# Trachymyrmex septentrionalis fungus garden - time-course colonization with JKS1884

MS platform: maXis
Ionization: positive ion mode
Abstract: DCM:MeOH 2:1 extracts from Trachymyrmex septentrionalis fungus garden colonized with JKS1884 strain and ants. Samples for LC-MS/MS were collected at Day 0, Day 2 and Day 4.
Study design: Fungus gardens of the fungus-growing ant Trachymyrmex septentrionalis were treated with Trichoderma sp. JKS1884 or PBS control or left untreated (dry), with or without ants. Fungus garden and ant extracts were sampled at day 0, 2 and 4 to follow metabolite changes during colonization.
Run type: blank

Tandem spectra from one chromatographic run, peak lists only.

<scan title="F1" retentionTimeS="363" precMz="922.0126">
<moz>165.923 175.001 177.071 185.042 225.070 226.033 242.957 250.917 259.052 269.184 300.103 301.225 535.757 567.370 622.010 677.974 789.992 922.019</moz>
<intensity>32 34 32 40 37 47 31 36 34 33 34 31 40 31 29 56 35 999</intensity>
</scan>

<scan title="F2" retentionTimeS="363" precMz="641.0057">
<moz>286.169 302.982 371.214 598.743 602.023 602.943 603.021</moz>
<intensity>142 147 132 157 999 145 152</intensity>
</scan>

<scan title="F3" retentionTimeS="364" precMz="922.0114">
<moz>308.259 461.249 479.196 593.347 616.695 644.025 666.583 744.698 767.128 789.978 821.054 922.016</moz>
<intensity>32 33 28 34 32 52 35 29 28 34 34 999</intensity>
</scan>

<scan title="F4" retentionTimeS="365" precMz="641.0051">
<moz>143.020 303.106 331.118 408.943 413.976 433.867 443.883 455.983 538.276 602.019 603.029 639.423</moz>
<intensity>115 111 104 107 106 104 117 121 121 999 177 109</intensity>
</scan>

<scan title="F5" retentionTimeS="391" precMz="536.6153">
<moz>164.943 190.096 207.968 246.084 252.890 349.190 364.072 384.810 404.831 536.609</moz>
<intensity>53 61 49 41 42 45 44 37 49 999</intensity>
</scan>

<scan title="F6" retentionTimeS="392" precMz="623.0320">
<moz>287.947 289.943 290.927 291.937 331.953 351.959 353.953 393.970 395.965 413.975 415.973 455.986 457.983 475.993 477.988 478.989 540.005 541.007 558.017 623.032</moz>
<intensity>42 62 40 42 118 80 40 218 41 155 151 185 58 216 375 52 999 111 338 898</intensity>
</scan>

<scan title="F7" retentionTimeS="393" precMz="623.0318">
<moz>287.948 289.943 290.926 291.938 329.958 331.953 351.959 353.954 393.969 395.967 413.977 415.973 455.987 457.983 475.993 477.989 478.986 540.006 541.009 558.017 623.033</moz>
<intensity>46 60 45 49 43 116 97 46 232 44 158 130 201 53 232 390 42 999 96 351 960</intensity>
</scan>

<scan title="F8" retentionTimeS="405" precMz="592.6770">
<moz>125.026 188.030 206.074 259.128 277.216 282.186 312.258 413.265 592.680</moz>
<intensity>64 57 54 61 62 77 60 62 999</intensity>
</scan>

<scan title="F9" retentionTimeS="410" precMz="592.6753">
<moz>164.930 179.176 245.003 287.067 297.023 319.066 412.770 438.194 462.996 510.957 592.676</moz>
<intensity>49 45 47 56 47 53 54 47 58 50 999</intensity>
</scan>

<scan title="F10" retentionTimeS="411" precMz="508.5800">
<moz>164.921 180.906 230.998 232.978 250.173 273.005 284.334 311.004 372.795 427.155 508.579</moz>
<intensity>61 56 55 67 56 54 107 66 55 62 999</intensity>
</scan>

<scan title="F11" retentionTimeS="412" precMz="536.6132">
<moz>135.124 144.927 282.309 284.330 405.037 420.208 461.308 536.611</moz>
<intensity>17 20 16 79 18 14 15 999</intensity>
</scan>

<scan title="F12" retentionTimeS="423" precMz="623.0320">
<moz>287.947 289.943 290.928 331.954 333.949 351.959 353.955 393.970 395.966 413.976 415.973 455.988 457.983 475.994 477.988 478.987 540.006 541.008 558.018 623.032</moz>
<intensity>49 64 51 122 52 103 59 240 41 147 149 194 65 254 390 51 999 120 335 951</intensity>
</scan>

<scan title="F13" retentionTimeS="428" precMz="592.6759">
<moz>159.119 161.099 167.009 265.950 331.219 363.166 400.193 477.283 501.095 590.661 592.673</moz>
<intensity>19 21 24 23 23 20 19 21 20 25 999</intensity>
</scan>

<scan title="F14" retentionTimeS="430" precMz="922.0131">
<moz>123.110 155.078 178.068 181.945 192.829 243.092 268.965 298.886 318.961 395.262 407.962 703.393 761.484 820.412 922.014</moz>
<intensity>65 54 67 52 55 69 70 50 50 51 56 60 52 62 999</intensity>
</scan>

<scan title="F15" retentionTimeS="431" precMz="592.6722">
<moz>115.966 120.973 172.039 181.134 245.188 271.282 284.331 326.376 340.405 380.141 461.069 496.254 590.606 590.666 592.677</moz>
<intensity>21 26 17 23 19 24 31 23 21 18 17 19 19 36 999</intensity>
</scan>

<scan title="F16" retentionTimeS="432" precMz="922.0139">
<moz>154.087 184.078 214.012 229.044 282.285 368.241 408.811 437.216 703.466 922.009</moz>
<intensity>39 121 49 40 49 39 44 44 42 999</intensity>
</scan>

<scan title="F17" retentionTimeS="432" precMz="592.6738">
<moz>95.085 184.072 240.859 340.398 341.391 343.029 379.178 452.149 590.631 590.668 592.676</moz>
<intensity>26 22 19 21 18 19 18 20 17 55 999</intensity>
</scan>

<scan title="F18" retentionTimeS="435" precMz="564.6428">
<moz>140.070 142.043 164.857 185.048 189.115 236.157 241.160 281.290 282.275 284.332 310.306 340.386 356.394 423.108 562.629 564.642</moz>
<intensity>19 14 14 14 16 16 16 17 19 33 14 20 16 14 25 999</intensity>
</scan>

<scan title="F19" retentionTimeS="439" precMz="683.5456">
<moz>181.156 184.076 198.870 246.983 282.283 297.026 353.266 354.264 431.173 444.258 622.048</moz>
<intensity>61 116 65 59 68 68 999 209 66 65 63</intensity>
</scan>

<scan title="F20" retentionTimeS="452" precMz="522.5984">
<moz>184.071 206.081 237.041 268.293 270.318 296.333 306.178 522.596</moz>
<intensity>106 52 50 128 107 125 50 999</intensity>
</scan>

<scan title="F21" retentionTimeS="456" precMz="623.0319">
<moz>289.944 290.928 291.939 331.954 333.946 351.958 353.954 393.969 413.976 415.971 455.986 457.979 475.993 477.988 478.989 540.005 541.008 558.016 623.031</moz>
<intensity>56 51 43 124 41 76 46 222 149 141 216 56 235 412 48 999 115 335 919</intensity>
</scan>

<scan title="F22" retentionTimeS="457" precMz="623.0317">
<moz>287.948 289.944 291.940 331.954 351.962 373.965 393.970 395.967 413.975 415.971 455.987 457.983 475.994 477.989 478.987 540.006 541.009 558.016 559.022 623.032</moz>
<intensity>44 77 41 113 103 42 227 52 163 135 210 72 227 364 42 999 124 343 50 948</intensity>
</scan>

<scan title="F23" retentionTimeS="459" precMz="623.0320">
<moz>287.948 289.944 290.930 291.937 311.947 329.959 331.953 351.960 353.953 373.962 393.969 413.975 415.971 455.986 457.982 475.992 477.988 478.986 540.005 541.011 558.015 623.031</moz>
<intensity>41 67 48 41 41 43 110 91 44 41 221 142 134 200 59 263 404 56 999 102 341 867</intensity>
</scan>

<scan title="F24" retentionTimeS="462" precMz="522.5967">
<moz>111.090 123.042 140.072 149.025 149.051 167.053 169.050 177.002 178.120 205.065 225.044 229.187 256.059 268.303 270.327 281.054 282.311 283.026 296.328 299.065 300.065 301.060 309.331 328.999 344.988 375.135 477.268 522.595</moz>
<intensity>91 47 53 57 85 45 65 50 65 49 46 55 47 167 51 51 46 54 110 138 57 75 44 48 83 59 42 999</intensity>
</scan>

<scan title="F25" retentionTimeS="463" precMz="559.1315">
<moz>223.067 224.064 225.046 226.046 227.042 228.042 268.001 283.045 285.013 286.012 287.007 288.007 299.062 300.062 301.059 302.056 303.020 303.055 304.018 305.016 355.070 356.070 357.069 358.071 361.023 373.094 375.077 559.131</moz>
<intensity>90 49 112 77 89 19 15 16 36 30 72 22 70 49 131 24 24 15 17 28 29 29 101 46 12 15 17 999</intensity>
</scan>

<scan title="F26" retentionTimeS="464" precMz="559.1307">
<moz>109.105 123.047 167.066 208.036 223.062 224.066 225.060 226.048 227.043 228.034 285.011 286.017 287.007 299.052 300.064 301.060 302.063 303.027 304.032 305.014 307.008 355.060 356.071 357.070 358.071 359.073 375.297 559.130</moz>
<intensity>28 28 31 30 82 153 121 115 190 50 70 65 128 46 102 116 56 62 26 29 29 31 58 134 93 32 27 999</intensity>
</scan>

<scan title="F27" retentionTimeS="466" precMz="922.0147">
<moz>147.010 179.103 184.077 185.949 191.117 233.148 276.203 299.059 301.213 330.955 331.148 341.934 352.078 383.329 411.340 444.927 524.253 577.375 789.988 922.010</moz>
<intensity>37 40 122 34 40 35 45 37 37 37 37 37 37 40 42 35 51 44 58 999</intensity>
</scan>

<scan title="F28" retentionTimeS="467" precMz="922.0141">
<moz>146.993 184.077 248.094 271.238 347.874 400.754 476.172 536.609 536.643 611.469 751.482 802.577 852.496 922.016</moz>
<intensity>59 90 56 55 53 49 49 76 47 54 59 54 48 999</intensity>
</scan>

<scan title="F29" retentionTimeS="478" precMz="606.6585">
<moz>107.088 132.989 205.089 219.088 242.093 266.108 267.265 287.962 296.327 300.322 323.327 324.341 339.022 341.418 352.389 355.371 590.655 604.680 606.653</moz>
<intensity>58 76 51 59 53 49 224 56 450 47 210 49 59 44 202 54 68 80 999</intensity>
</scan>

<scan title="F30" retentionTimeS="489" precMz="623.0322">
<moz>269.936 287.946 289.943 311.946 329.958 331.953 351.958 353.953 373.965 393.970 413.976 415.973 455.987 457.981 475.992 477.988 478.988 540.006 541.010 558.018 559.019 620.706 623.032</moz>
<intensity>40 50 67 41 44 133 84 42 44 213 135 149 208 63 206 385 48 984 114 344 47 117 999</intensity>
</scan>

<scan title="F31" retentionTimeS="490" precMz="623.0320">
<moz>245.937 269.937 289.945 290.928 291.938 329.956 331.954 333.948 351.959 353.955 373.966 393.970 413.976 415.973 455.987 457.983 475.994 477.989 478.986 540.006 541.009 558.018 620.707 623.033</moz>
<intensity>45 55 68 48 44 41 109 41 99 57 45 231 158 163 211 68 218 405 52 999 108 305 101 991</intensity>
</scan>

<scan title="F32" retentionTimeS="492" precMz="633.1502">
<moz>167.057 223.064 224.065 225.048 226.046 227.042 285.011 286.010 287.009 288.005 299.062 300.061 301.060 302.060 305.016 355.067 356.070 357.068 358.068 359.032 359.059 360.029 361.024 362.023 373.098 374.101 431.083 633.149</moz>
<intensity>35 108 52 81 29 37 59 39 46 24 79 58 103 22 24 81 66 203 73 21 18 37 61 19 26 22 19 999</intensity>
</scan>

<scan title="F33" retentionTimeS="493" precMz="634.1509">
<moz>167.058 223.068 224.066 225.043 225.064 226.042 226.063 227.041 285.015 286.009 287.016 288.018 299.064 300.069 301.060 302.057 305.018 330.253 355.070 356.079 357.065 358.068 359.063 360.064 361.030 362.023 376.080 634.152</moz>
<intensity>63 75 68 92 93 31 75 72 59 59 55 34 62 86 98 51 33 29 54 56 175 133 60 30 69 31 46 999</intensity>
</scan>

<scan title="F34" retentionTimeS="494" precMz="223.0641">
<moz>105.073 130.957 132.959 145.064 155.976 167.987 169.042 179.059 186.042 191.002 195.123 207.033 209.012 210.014</moz>
<intensity>396 299 391 244 525 331 253 253 267 557 244 999 774 290</intensity>
</scan>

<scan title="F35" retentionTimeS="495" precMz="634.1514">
<moz>119.085 141.098 165.065 208.894 223.047 225.046 270.000 270.153 270.307 282.184 286.013 287.999 300.064 301.054 303.010 305.025 305.137 327.390 355.069 356.065 357.064 361.022 377.069 380.154 460.851 466.190 634.145</moz>
<intensity>104 113 117 115 106 113 119 164 109 129 174 129 462 252 121 137 203 215 172 291 215 147 111 129 123 106 999</intensity>
</scan>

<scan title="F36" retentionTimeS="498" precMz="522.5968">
<moz>133.064 137.102 149.026 227.046 268.303 270.315 273.140 282.320 284.337 285.345 328.350 340.372 506.564 522.595</moz>
<intensity>23 15 19 15 27 32 16 16 36 16 17 24 19 999</intensity>
</scan>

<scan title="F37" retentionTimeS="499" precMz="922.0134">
<moz>164.012 174.137 184.074 335.271 337.235 384.107 479.361 776.374 853.546 922.021</moz>
<intensity>54 39 148 35 43 35 42 37 36 999</intensity>
</scan>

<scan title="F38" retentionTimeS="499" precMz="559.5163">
<moz>153.089 156.950 190.049 203.140 255.122 559.514</moz>
<intensity>72 56 59 51 54 999</intensity>
</scan>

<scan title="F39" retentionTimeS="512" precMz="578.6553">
<moz>95.093 107.088 107.972 111.121 154.165 177.138 239.241 249.142 249.238 254.963 267.267 268.304 270.305 284.335 295.300 296.302 296.330 297.336 300.325 324.358 326.377 342.774 343.140 352.390 562.625 576.516 576.646 578.655</moz>
<intensity>92 68 34 36 34 42 51 37 34 39 92 102 42 63 89 49 71 48 85 82 138 35 36 110 77 35 148 999</intensity>
</scan>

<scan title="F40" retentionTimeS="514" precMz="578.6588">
<moz>110.108 112.096 116.092 124.092 140.071 193.080 203.172 205.037 264.238 265.253 267.264 268.302 270.310 294.317 296.335 297.340 324.355 326.379 327.379 328.364 352.385 353.396 356.382 367.321 562.629 576.470 576.642 578.653</moz>
<intensity>28 27 32 35 32 32 28 29 44 34 71 85 46 32 71 42 77 88 43 34 60 32 29 28 46 37 151 999</intensity>
</scan>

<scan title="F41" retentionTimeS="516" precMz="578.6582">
<moz>109.105 116.116 154.152 247.207 263.240 267.268 268.298 268.332 269.306 270.316 272.321 293.137 295.296 296.336 297.330 300.323 324.357 325.359 326.382 327.382 352.388 401.229 437.185 560.607 562.630 576.513 576.641 578.656</moz>
<intensity>41 33 48 30 38 41 109 37 86 187 43 30 76 120 42 52 123 42 99 48 49 40 34 30 82 55 219 999</intensity>
</scan>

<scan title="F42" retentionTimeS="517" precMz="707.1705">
<moz>167.058 223.065 224.064 225.061 226.046 285.010 286.008 287.008 299.061 300.062 301.058 305.016 355.069 356.070 357.067 358.067 359.028 359.063 360.029 361.024 362.026 371.098 372.102 373.098 430.089 431.085 432.085 707.170</moz>
<intensity>30 92 41 48 18 47 29 39 88 65 69 19 120 116 175 44 69 25 60 80 22 23 25 55 25 42 22 999</intensity>
</scan>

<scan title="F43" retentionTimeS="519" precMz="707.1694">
<moz>167.057 223.066 224.065 225.053 226.049 285.010 286.010 287.010 299.067 300.061 301.061 302.057 355.071 356.068 357.067 358.070 359.029 360.028 361.026 362.028 371.101 373.093 375.081 430.085 431.083 495.265 607.389 707.170</moz>
<intensity>56 128 72 97 52 50 42 55 117 85 153 42 153 179 224 69 98 87 152 39 34 52 31 30 58 41 55 999</intensity>
</scan>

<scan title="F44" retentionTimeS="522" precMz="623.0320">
<moz>287.946 289.944 331.953 351.960 353.955 373.965 393.970 413.976 415.971 455.986 457.982 475.994 477.988 478.990 540.006 541.009 558.016 559.020 620.707 623.032</moz>
<intensity>42 69 86 77 53 41 218 133 139 185 57 209 379 40 999 104 347 41 196 985</intensity>
</scan>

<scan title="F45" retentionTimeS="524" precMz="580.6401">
<moz>109.105 225.040 239.242 267.266 268.298 270.321 272.319 296.330 300.325 324.362 326.339 352.392 353.391 356.070 357.388 562.623 577.654 578.550 578.657 580.634</moz>
<intensity>45 88 72 42 185 41 49 150 125 256 50 110 60 53 66 47 59 58 999 492</intensity>
</scan>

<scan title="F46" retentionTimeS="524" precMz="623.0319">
<moz>125.995 204.975 245.938 269.936 287.948 289.943 290.928 329.957 331.953 333.949 351.961 353.954 393.970 395.967 413.976 415.971 455.986 457.979 475.993 477.988 478.985 540.006 541.006 558.016 620.705 623.031</moz>
<intensity>44 42 40 40 45 77 41 40 126 41 97 60 236 46 182 155 210 58 233 424 50 999 128 388 215 987</intensity>
</scan>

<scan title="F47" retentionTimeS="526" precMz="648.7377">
<moz>123.079 157.105 193.163 229.140 300.066 310.345 312.362 340.388 391.202 391.260 396.241 592.676 646.711 648.736</moz>
<intensity>44 36 46 36 39 38 40 36 64 36 38 38 97 999</intensity>
</scan>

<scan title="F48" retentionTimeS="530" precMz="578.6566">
<moz>101.080 121.107 207.032 225.039 239.093 247.011 263.237 267.282 268.303 270.319 271.317 282.297 296.335 299.305 300.331 311.322 324.366 326.373 340.400 352.391 353.396 356.384 359.031 363.167 497.269 563.631 576.649 578.660</moz>
<intensity>72 40 38 48 53 36 35 56 100 46 60 44 123 45 99 31 93 40 49 79 32 51 42 34 49 32 210 999</intensity>
</scan>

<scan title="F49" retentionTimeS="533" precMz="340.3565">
<moz>102.098 107.095 111.118 130.132 137.134 150.139 160.080 200.217 201.837 212.241 213.114 230.129 298.320 338.336 340.356</moz>
<intensity>109 46 48 45 37 45 39 42 41 36 35 40 45 49 999</intensity>
</scan>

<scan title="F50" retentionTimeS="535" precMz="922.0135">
<moz>121.106 139.112 150.134 163.113 219.165 223.072 229.115 239.233 293.207 299.065 341.029 355.069 359.028 445.127 552.506 558.375 575.491 603.546 686.429 922.014</moz>
<intensity>65 50 50 60 60 50 49 50 54 74 61 140 77 57 50 46 60 59 64 999</intensity>
</scan>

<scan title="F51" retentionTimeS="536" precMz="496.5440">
<moz>109.109 156.178 182.110 191.145 216.227 226.897 227.262 253.050 253.071 261.177 282.312 284.325 300.288 300.326 301.327 336.806 355.802 381.801 426.793 494.557</moz>
<intensity>74 68 75 59 63 53 61 66 67 60 91 68 55 999 338 93 54 116 70 148</intensity>
</scan>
